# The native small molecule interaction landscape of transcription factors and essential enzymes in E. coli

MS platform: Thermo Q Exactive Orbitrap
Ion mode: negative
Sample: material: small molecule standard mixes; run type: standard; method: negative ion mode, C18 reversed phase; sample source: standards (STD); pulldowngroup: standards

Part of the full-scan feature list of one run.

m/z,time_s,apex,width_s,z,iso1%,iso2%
331.284,420,1.0e5,65,-,-,-
463.415,420,7.9e4,10,-,-,-
617.183,420,6.5e4,10,-,-,-
466.234,420,5.2e4,5,-,-,-
547.273,420,4.9e4,48,-,-,-
593.478,420,4.5e4,17,-,-,-
577.321,420,3.8e4,10,-,-,-
725.491,421,1.1e5,4,-,-,-
691.188,421,1.1e5,18,-,-,-
379.251,421,8.7e4,7,-,-,-
200.096,421,7.8e4,11,-,-,-
329.270,421,7.2e4,11,-,-,-
565.483,421,6.7e4,21,-,-,-
223.027,421,6.4e4,6,-,-,-
455.204,421,6.0e4,16,-,-,-
523.435,421,5.8e4,9,-,-,-
449.311,421,5.7e4,45,-,-,-
647.475,421,5.4e4,5,-,-,-
456.281,421,5.2e4,34,-,-,-
387.310,421,5.0e4,43,-,-,-
515.320,421,4.6e4,64,-,-,-
369.263,421,3.7e4,7,-,-,-
521.456,422,1.1e5,18,-,-,-
415.249,422,8.3e4,10,-,-,-
467.312,422,8.3e4,17,-,-,-
561.485,422,7.8e4,10,-,-,-
405.285,422,7.7e4,53,-,-,-
547.181,422,7.0e4,10,-,-,-
681.158,422,6.8e4,14,-,-,-
400.332,422,5.4e4,49,-,-,-
467.168,422,5.3e4,13,-,-,-
539.503,422,5.1e4,8,-,-,-
685.170,422,4.8e4,4,-,-,-
387.165,422,4.5e4,22,-,-,-
253.107,422,4.5e4,17,-,-,-
393.213,422,4.5e4,21,-,-,-
467.410,423,1.0e5,18,-,-,-
449.203,423,8.7e4,16,-,-,-
595.205,423,7.7e4,14,-,-,-
533.418,423,6.0e4,12,-,-,-
